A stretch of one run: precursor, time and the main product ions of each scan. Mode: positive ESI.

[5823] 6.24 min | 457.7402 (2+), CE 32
70.0654 173
84.0446 92
84.0812 197
86.0965 283
102.0547 110
110.0714 513
112.1123 67
120.0812 999
129.1023 417
166.0864 390
195.0868 201
204.0980 106
227.1391 289
255.1321 113
267.1336 86
310.6771 98
369.1787 66
370.1621 83
384.2139 409
384.7148 145
398.2123 160
452.5705 67
457.7401 472
540.3052 93
567.7961 75
590.8257 84
604.8249 309
648.3441 73

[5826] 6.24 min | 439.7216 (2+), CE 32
70.0653 999
72.0808 62
84.0809 54
86.0967 55
110.0717 133
117.0664 102
120.0801 158
127.0867 134
145.0613 131
155.0820 84
158.0939 66
175.1190 288
217.1338 250
245.1285 67
257.1633 61
274.1877 942
275.1909 73
358.6888 125
367.6952 871
367.7949 66
368.1960 218
389.2062 73
396.2080 115
461.2048 116
490.2629 246
637.3330 247
638.3310 61
734.3834 70

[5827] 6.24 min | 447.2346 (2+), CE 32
84.0809 533
85.0648 69
86.0961 84
88.0392 154
110.0717 275
129.1027 569
134.0444 280
136.0886 77
195.0879 150
380.7165 124
410.6920 54
424.2679 64
429.2180 136
429.7263 92
438.2291 999
438.7322 323
442.2617 256
447.2331 893
527.2854 104
614.3369 74

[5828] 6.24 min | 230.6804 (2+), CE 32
55.4279 188
72.0807 645
84.0807 276
84.9600 513
86.0965 330
116.0714 446
117.0743 320
120.0816 744
136.9042 394
142.1136 195
144.9997 212
155.1205 200
170.9164 507
171.1357 205
174.8997 251
181.0963 299
182.1019 376
188.9267 543
192.9104 280
198.9105 221
198.9825 276
199.0235 576
213.1619 595
216.9174 322
217.0330 999
389.2824 356

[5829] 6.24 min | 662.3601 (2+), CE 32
101.0709 266
110.0715 544
126.0554 267
129.1023 171
132.1014 206
138.0548 199
144.0659 199
186.0771 211
201.1239 345
204.0869 146
216.0986 92
245.1859 102
343.1626 96
540.2723 305
569.8014 94
596.8145 213
597.3262 113
662.3581 999
697.3724 85
734.3920 177
734.7214 106
759.3970 229
765.0709 125
765.4109 91
802.0807 574
802.4201 307
1037.0634 86
1101.0796 141

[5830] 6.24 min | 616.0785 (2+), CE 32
86.0965 999
101.0710 363
110.0714 781
129.1024 305
132.1020 215
147.0766 90
201.1233 707
229.1195 150
245.1866 106
266.1614 80
344.1475 134
523.0198 80
527.2765 95
691.3510 104
697.0580 292
697.3533 348
697.6859 128
702.6970 255
703.0253 180
703.3568 77
730.3765 112
730.7080 114
734.3559 77
739.7066 537
740.0388 690
740.3743 383
777.3983 92
777.7352 86

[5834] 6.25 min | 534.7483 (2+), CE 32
74.0144 97
84.0442 423
84.0814 461
86.0965 472
101.0706 240
110.0716 999
120.0812 145
129.1027 551
136.0758 156
195.0874 195
209.1300 279
253.1152 104
302.7811 119
307.1044 110
517.2457 162
526.2675 118
584.9280 148
585.2547 224

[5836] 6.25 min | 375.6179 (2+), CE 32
55.6831 156
84.0810 256
86.0965 169
86.3245 153
110.0719 302
181.6507 136
181.6974 154
211.3817 165
216.2953 200
302.7861 172
307.1021 999
308.1071 281

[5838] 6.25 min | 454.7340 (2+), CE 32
70.7900 174
84.0441 392
84.0805 460
86.0966 511
101.0734 180
110.0713 999
129.1021 270
156.0772 612
308.9350 223
416.8687 268
445.2124 337

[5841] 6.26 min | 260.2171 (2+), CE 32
58.0653 199
84.0807 208
85.0284 54
98.0963 45
99.0805 31
112.1123 279
138.6258 49
148.1126 26
157.1186 25
183.9133 32
197.1286 33
201.1137 31
205.1227 49
213.9608 29
214.1702 142
214.6706 40
223.1739 78
227.9373 31
242.1511 79
243.1381 49
251.7039 999
252.2053 296
319.2302 29
334.2361 32
374.2686 24
391.2958 276
392.2971 46
462.3695 58

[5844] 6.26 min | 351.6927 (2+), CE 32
84.0445 700
86.0965 999
101.0712 197
129.0660 114
132.1021 327
145.0608 57
171.1126 138
197.1290 174
198.0889 60
202.0818 57
213.1126 91
222.1162 72
228.1354 90
230.6298 72
242.1497 77
243.1337 184
255.1165 59
297.1542 69
302.6574 64
311.6623 101
312.1238 56
315.1657 81
320.1752 50
332.1950 64
408.1866 48
426.1955 63
443.2250 62
460.2455 52

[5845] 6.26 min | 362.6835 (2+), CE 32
86.0965 999
87.1002 32
132.1019 31
143.1183 45
171.1128 89
242.0781 27
283.1400 19
297.1255 22
324.1260 53
325.1211 19
352.1224 43
354.1732 24
362.6841 59
370.1334 90
441.1692 40
452.1885 26
453.1711 36
480.1839 18
481.1719 18
498.1910 140
499.1953 17
554.2544 91
555.2556 16
565.2648 15
593.2620 26
594.2515 38
611.2764 297
612.2780 55

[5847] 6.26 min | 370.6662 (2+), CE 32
84.0444 52
86.0964 329
101.0712 33
170.5494 49
212.0864 61
218.0875 80
218.5823 34
227.0919 337
227.5876 88
235.0712 31
241.0906 86
250.0952 48
282.6082 43
283.1061 54
291.1209 108
291.6136 338
292.1147 83
296.6050 39
305.1194 102
305.6117 241
306.1114 47
314.1238 999
314.6252 224
361.6573 30
362.1542 80
370.6659 874
451.1601 34
597.2311 35

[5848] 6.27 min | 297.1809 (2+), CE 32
55.0545 53
86.0965 53
87.0553 231
99.0077 102
208.1513 53
209.1310 66
217.6437 137
218.1404 73
226.6490 581
227.1502 147
235.6543 228
236.1554 59
239.1416 46
240.6466 69
249.6514 111
250.1474 77
258.6573 147
259.1577 44
265.0215 73
266.9914 43
281.0513 210
283.0305 181
299.0616 999
300.0630 72
415.2962 92
433.3083 50
434.2917 53
479.3113 155

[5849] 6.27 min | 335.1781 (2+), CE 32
84.0447 395
86.0965 512
107.0494 148
110.0713 225
119.0499 159
123.0443 312
132.1022 60
147.0434 211
165.0546 230
171.1148 93
197.1322 78
220.1360 56
243.1378 59
261.0576 174
280.1668 190
280.6692 64
289.1747 120
302.7901 64
303.1710 347
303.6655 181
312.1759 778
312.6779 259
326.1754 203
326.6718 85
332.2240 123
335.1792 999
350.2334 181
459.2932 62

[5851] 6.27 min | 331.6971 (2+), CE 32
70.0653 148
81.0700 81
85.0644 78
86.0966 105
91.0542 68
105.0696 57
110.0714 307
112.0867 121
119.0856 61
145.1021 68
156.0767 141
156.5926 177
157.1090 137
158.0923 71
171.1146 94
175.1190 618
277.1421 71
292.6622 85
294.1672 65
304.6819 180
312.1776 999
313.1803 117
313.6862 780
314.1869 313
322.6918 631
323.1933 229
331.6978 511
338.1949 87

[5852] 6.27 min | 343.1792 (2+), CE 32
84.0445 612
86.0965 999
87.1002 41
101.0715 65
110.0714 54
129.0663 53
132.1017 168
145.0617 47
171.1123 144
197.1287 299
198.0886 58
202.0839 47
213.1061 40
216.0993 38
228.1351 94
243.1337 177
255.1176 92
256.0947 37
297.1563 83
302.6608 88
308.1614 79
311.6635 117
315.1667 69
332.1956 44
354.1638 42
396.1876 40
426.1964 64
443.2254 38

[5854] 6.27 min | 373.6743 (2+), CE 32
84.0437 65
86.0966 999
87.0996 43
162.0914 41
284.1283 55
285.0956 42
294.1068 245
294.6118 43
298.1205 63
299.5928 119
307.6073 59
308.1030 228
308.6054 73
316.6197 125
317.1306 89
341.6419 41
350.6452 165
351.1477 55
355.1591 108
364.6486 79
373.6744 397
437.2091 85
483.2189 91
566.2580 57
611.2757 153
615.2017 55
724.3633 415
725.3554 136

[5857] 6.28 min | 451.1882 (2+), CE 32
70.0656 105
72.0807 237
74.0602 97
84.0444 111
84.0811 92
86.0965 999
110.0718 375
120.0650 143
129.1019 95
130.0654 120
164.9475 84
169.0969 83
186.1244 294
206.0054 85
253.0929 147
292.1079 94
322.1238 79
368.1175 115
451.1854 245
483.1457 185
689.3408 102
788.2841 138

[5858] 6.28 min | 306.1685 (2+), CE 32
86.0965 999
110.0716 494
113.1056 29
130.0481 38
130.0672 42
132.0800 43
138.0663 48
141.1019 197
159.0922 89
166.0618 62
187.0865 74
195.0889 38
213.0983 728
214.1011 51
215.7794 40
216.0486 75
219.8699 47
220.1085 38
237.1357 141
241.1317 36
258.1622 37
272.1768 64
300.1663 45
306.1663 110
312.1688 168
423.2111 73
498.2436 165
499.2470 46

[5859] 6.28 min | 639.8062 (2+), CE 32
101.0709 149
110.0716 999
129.1027 174
136.0757 582
147.0765 82
165.0538 179
182.0813 266
185.1642 140
237.1253 156
253.0931 107
442.2668 85
460.2812 386
461.2803 86
631.0511 97
631.2919 151
631.5439 79
635.3015 174
635.5483 420
635.7996 408
636.0541 201
639.8031 877
723.6810 81
749.6807 83
760.3626 136
760.7073 93
765.0293 81
792.3761 111
792.7103 177

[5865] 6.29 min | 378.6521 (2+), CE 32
84.0445 179
86.0965 999
87.1008 56
101.0711 222
132.1023 57
220.0744 92
226.0737 134
235.0773 124
242.1492 56
249.0776 92
270.5966 100
290.1025 87
299.1098 207
299.6035 76
304.1017 138
304.5992 66
313.1044 481
313.6034 172
334.1306 53
334.6247 81
354.0513 59
356.1005 65
363.1433 86
369.6458 122
370.1390 71
378.6503 251
382.1178 49
467.1281 141

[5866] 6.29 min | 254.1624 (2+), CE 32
69.0702 48
70.0654 88
112.0874 69
114.1032 105
116.0845 48
123.0923 34
133.0865 32
138.0795 37
145.0850 75
158.1137 198
165.1216 42
167.1180 259
167.6207 44
175.1207 45
179.1191 35
180.1076 144
187.1155 109
189.1147 39
214.1572 382
214.6592 96
223.1624 286
223.6638 93
227.1458 59
236.1521 999
236.6538 274
245.1574 635
245.6593 174
254.1635 38

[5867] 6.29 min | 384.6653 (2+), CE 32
64.8890 48
70.0652 49
76.5400 50
83.4409 41
86.0968 97
90.7018 43
110.0715 260
130.0658 136
139.7256 43
170.8713 51
176.0657 93
269.9666 56
304.1262 65
335.2189 54
369.6600 89
384.6638 999
407.2027 107
535.2580 82
716.3278 169
746.3404 183
747.3351 79

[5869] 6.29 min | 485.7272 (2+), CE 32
70.0656 76
84.0445 688
84.0810 140
86.0966 676
102.0554 256
110.0715 999
129.0662 643
129.1028 154
147.0769 112
156.0776 111
195.0818 85
201.1243 230
208.0715 68
212.1041 173
223.0725 97
225.0976 412
229.1191 64
240.0981 463
285.1198 517
338.0983 112
338.1794 81
355.1255 437
372.1512 552
440.2163 152
468.2121 118
598.3225 99
713.3412 253
714.3384 104

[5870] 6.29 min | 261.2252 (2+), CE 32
58.0655 184
71.0863 17
84.0809 213
98.0965 38
99.0808 20
112.1122 266
113.1157 17
129.1396 17
144.1277 37
171.1174 25
201.1798 57
207.1383 20
215.1775 112
215.6792 27
224.1830 95
224.6848 20
252.7116 999
253.2132 317
253.7154 44
261.2250 605
303.2313 45
321.2422 20
336.2539 26
376.2865 51
393.3109 260
394.3156 58
464.3848 79
465.3843 21

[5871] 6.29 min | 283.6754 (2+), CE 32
60.0446 999
99.1086 43
204.1016 49
251.6706 52
252.1713 51
265.6662 137
266.1666 60
267.0009 54
268.9229 66
268.9839 74
274.6717 512
275.1756 74
286.0133 88
301.0593 298
302.0647 46
332.2234 49
342.5302 44
416.2773 92
434.2892 166
435.2882 49
461.3013 594
462.3024 172
479.3130 472
480.3167 70
501.3004 43

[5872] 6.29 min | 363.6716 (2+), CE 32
84.0442 52
86.0965 999
87.1004 165
110.0719 30
132.1015 33
143.1180 42
171.1138 87
176.0135 37
188.0697 79
205.0924 32
284.1287 45
298.1252 65
298.6255 31
332.1519 33
335.0689 71
352.1133 32
354.6682 40
370.1364 57
371.1378 46
453.1780 44
498.1969 58
499.1878 97
554.2511 33
555.2533 71
595.2458 38
611.2736 65
612.2787 251
613.2796 68

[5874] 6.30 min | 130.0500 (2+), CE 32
53.4512 51
53.5024 51
54.9472 168
57.0700 99
68.9428 100
70.9417 140
72.9574 113
74.0962 141
84.0445 999
84.0808 856
84.9595 416
85.0630 55
86.9372 46
86.9733 51
88.9523 188
102.0918 68
102.9680 232
113.1131 52
116.9473 137
118.9442 48
130.0490 168
208.8919 47

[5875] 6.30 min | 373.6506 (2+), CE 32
56.3610 144
84.0436 140
86.0968 999
116.0706 228
239.6703 158
284.1143 138
350.6533 152
355.1603 178
472.8549 155
611.2647 186
724.3618 344

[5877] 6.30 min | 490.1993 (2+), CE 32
70.0652 486
72.0808 204
84.0446 544
84.0806 309
86.0963 415
87.0555 143
88.0388 170
102.0548 108
110.0717 999
120.0810 188
129.1028 363
133.0604 477
136.0755 116
156.0780 133
195.0795 226
201.1243 464
213.0893 131
241.0826 257
324.1410 198
352.6430 110
361.1499 207
361.6506 313
370.1619 550
370.6657 171
446.2982 120
486.2608 132
577.6658 196
577.9944 187

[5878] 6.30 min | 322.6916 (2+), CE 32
51.0040 166
66.3297 172
110.0720 838
144.0557 193
156.0775 562
175.1170 244
208.8846 529
218.8658 999
220.8846 329
258.8643 344
275.1258 520
277.1694 198
305.1738 530
308.9254 574
312.1788 420
313.6887 564
314.1808 421
322.6909 340
538.1365 211

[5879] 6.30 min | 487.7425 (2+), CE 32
70.0655 294
72.0809 919
84.0447 383
84.0810 245
86.0965 619
101.0706 143
102.0554 264
110.0721 699
120.0807 504
129.1029 374
130.0511 144
147.0762 150
156.1023 251
169.0989 136
186.1249 512
187.1079 173
201.1235 999
214.1196 234
229.1183 317
239.1511 125
302.7906 166
532.2717 466
604.8171 128
647.2971 128
678.3646 126
678.8678 121
746.3684 230
760.3939 180

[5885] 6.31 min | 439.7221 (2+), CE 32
70.0656 140
72.0808 224
84.0443 225
110.0709 999
129.1021 154
185.6288 115
213.0993 186
388.2242 140
421.3127 150
677.3688 125

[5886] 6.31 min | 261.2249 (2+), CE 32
58.0654 197
70.0651 19
84.0808 184
98.0962 41
109.0882 18
112.1121 297
129.1379 18
144.1282 43
201.1808 54
201.6816 23
207.1373 27
215.1773 95
215.6791 30
224.1820 82
224.6857 25
243.7063 26
252.2044 78
252.7116 999
253.2125 236
261.2248 628
303.2314 41
336.2541 26
376.2829 44
393.3105 255
394.3192 43
447.3563 18
464.3794 67
465.3914 25

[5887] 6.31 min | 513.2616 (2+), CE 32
72.0809 93
83.0606 34
84.0449 42
110.0714 999
111.0743 33
112.0867 51
115.0869 38
130.0654 58
159.0926 100
195.0867 50
213.0983 357
241.0820 49
380.1563 37
397.1860 34
415.1943 99
448.7428 37
461.7534 56
475.7434 86
504.2570 101
504.7592 46
513.2623 842
528.2750 34
686.3659 53
714.3589 118
785.4293 117
786.4366 36
813.4243 184
814.4227 65

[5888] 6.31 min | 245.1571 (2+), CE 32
69.0699 90
70.0653 250
112.0870 95
113.0348 52
114.1030 162
116.0838 54
120.0810 195
145.0849 88
149.1068 66
158.1136 238
158.6143 45
167.1178 135
175.1194 67
180.1078 181
183.9120 110
187.1152 137
189.1135 54
194.1228 45
214.1576 346
214.6585 96
217.9524 49
218.8689 54
223.1621 152
227.0852 363
227.1461 119
236.1521 999
236.6535 249
245.1560 347

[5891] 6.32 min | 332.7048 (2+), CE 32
70.0653 173
81.0702 60
110.0717 300
112.0873 187
133.5907 87
147.5882 97
156.0761 336
156.5931 161
159.1169 65
175.1191 194
183.1137 99
235.1213 65
291.6930 237
294.1669 119
297.1800 64
300.6973 63
301.0852 108
305.6883 493
306.1900 176
312.1776 237
313.1803 104
314.1854 64
314.6942 539
315.1935 226
319.0978 189
323.6993 972
324.2007 370
332.7043 999

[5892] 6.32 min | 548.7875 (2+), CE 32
84.0444 206
84.0810 289
86.0965 153
87.0552 66
88.0394 156
101.0710 85
110.0716 340
129.1020 338
130.0497 138
136.0753 198
147.0771 186
184.1077 81
195.0854 81
209.0921 166
226.1171 84
373.6835 58
442.2738 135
482.7522 72
487.7470 113
488.2544 76
522.2581 48
527.2865 146
531.2681 231
531.7633 68
539.7822 999
540.2822 558
548.7883 604
836.4368 132

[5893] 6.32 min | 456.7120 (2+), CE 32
70.0653 999
84.0441 346
84.0806 318
86.0961 490
88.0386 80
102.0542 96
110.0713 755
111.0742 108
120.0809 677
129.1017 370
136.0741 95
156.0768 911
157.0798 389
159.0769 92
201.1215 90
227.1395 125
229.1530 227
235.1209 99
249.1612 85
376.9307 87
640.2717 191

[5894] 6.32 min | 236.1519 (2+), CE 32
70.0650 167
72.9363 92
73.0473 110
90.5062 89
92.4262 94
95.5864 88
112.0871 108
114.1017 143
117.6559 93
158.1131 411
174.9530 133
180.1063 160
187.1147 133
192.9648 144
204.9640 156
207.0290 108
207.0700 182
214.1564 325
221.9791 135
222.9743 393
223.0629 884
227.1456 136
236.1543 999

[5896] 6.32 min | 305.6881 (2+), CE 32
84.0450 397
86.0971 219
102.0558 221
110.0723 258
130.0323 198
130.0492 999
148.0605 219
160.8242 153
180.1772 232
202.8722 321
218.8688 841
219.8717 274
220.8858 415
259.1466 324
273.6811 394
287.6757 201
291.9369 192
296.1792 235
417.3079 493

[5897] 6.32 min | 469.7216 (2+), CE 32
70.0652 339
84.0443 439
84.0810 450
86.0967 152
101.0708 113
102.0551 174
105.0658 62
110.0716 999
120.0810 869
121.0844 79
129.1024 512
130.0502 74
147.0771 99
201.1258 62
204.1360 62
209.1399 85
216.0989 72
227.1397 76
235.1185 80
297.1868 91
315.1970 134
460.2831 180
462.2413 70
465.6372 64
526.2742 82
570.2130 99
577.2735 66
623.3343 86

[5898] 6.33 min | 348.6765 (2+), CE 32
61.7105 274
70.0653 568
86.0961 522
110.0710 594
112.0863 350
136.0619 698
159.0909 999
159.7787 291
187.0863 689
302.7955 358
334.6776 424
397.1804 929
482.2784 467

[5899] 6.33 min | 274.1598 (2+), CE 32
92.8928 52
107.0488 84
110.0716 140
121.0287 149
138.1698 71
150.4717 65
167.0342 97
177.1025 67
179.0373 82
184.1111 114
185.1204 85
186.1064 69
197.0454 71
200.1064 81
207.1129 111
233.1469 444
233.6477 161
242.1521 999
242.6548 221
247.1426 67
256.1497 619
256.6515 146
259.9039 162
260.9004 73
265.1543 660
265.6553 220
302.7997 75

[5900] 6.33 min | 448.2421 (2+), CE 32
63.9555 35
72.0810 60
84.0440 56
84.0810 294
86.0964 68
88.0397 55
97.6100 27
110.0717 400
129.1020 292
134.0455 115
136.0761 71
184.8362 28
195.0894 42
201.1229 34
213.0981 70
247.1095 46
269.1257 39
286.1549 36
390.7285 89
439.2331 52
439.7311 42
448.2423 999
462.2934 184
547.3073 49
585.3210 45
634.3527 41
656.3739 44
684.3914 69

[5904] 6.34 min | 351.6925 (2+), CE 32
62.6349 67
72.0809 467
84.0446 211
84.0809 125
86.0968 537
86.1068 88
88.0387 104
110.0712 999
130.7444 74
147.0778 86
159.0907 84
166.0618 120
201.1245 255
202.8721 75
218.8688 85
234.1275 77
251.1509 179
322.9570 76
336.9329 130
341.3559 83
342.6885 109
351.6924 217
452.2271 168
537.2457 166

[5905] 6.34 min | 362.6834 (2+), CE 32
52.0153 265
60.1200 233
65.8458 243
84.0999 249
85.0287 780
86.0968 991
110.0714 269
120.0812 941
141.9973 274
176.0157 489
185.5818 281
200.8832 254
236.8203 278
249.1250 701
318.4642 267
335.0729 999
546.1409 303

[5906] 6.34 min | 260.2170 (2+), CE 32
58.0655 225
60.0813 48
71.0855 52
84.0811 275
85.0285 628
112.1119 309
138.6261 46
168.9252 52
183.9131 128
185.9296 66
201.1115 244
203.9392 118
213.9210 88
213.9617 136
214.1705 112
214.6708 56
223.1766 86
227.9358 152
231.9705 82
251.7039 999
252.2057 268
252.7129 78
260.2198 312
391.2965 270
392.2990 74
416.2885 60
461.2944 184
462.3702 63

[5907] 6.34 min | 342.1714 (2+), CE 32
70.0653 141
84.0449 207
86.0965 784
88.0397 54
110.0715 759
112.0874 92
115.0868 83
138.0661 52
141.1042 108
156.0767 875
156.1022 66
159.0920 354
166.0606 71
183.1135 100
201.1234 999
202.1263 112
213.0979 296
220.1103 63
229.1170 70
237.1337 114
241.1165 71
269.1627 84
312.1669 157
334.6805 144
369.1879 55
397.1818 335
398.1779 54
455.2243 329

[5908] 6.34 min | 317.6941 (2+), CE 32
81.0698 92
84.0808 262
91.0552 64
95.0855 65
105.0701 76
110.0714 979
119.0859 63
129.0723 52
129.1033 183
130.0863 99
145.1017 78
147.1143 155
156.0771 291
266.1611 323
278.6587 109
284.1711 501
285.1717 54
290.6794 192
291.1773 69
297.1868 94
299.6835 999
299.7547 79
300.1845 313
308.6880 575
309.1934 209
310.1879 55
321.0278 73
424.2550 74

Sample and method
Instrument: Thermo Q Exactive HF-X Orbitrap
Run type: pooled QC
Sample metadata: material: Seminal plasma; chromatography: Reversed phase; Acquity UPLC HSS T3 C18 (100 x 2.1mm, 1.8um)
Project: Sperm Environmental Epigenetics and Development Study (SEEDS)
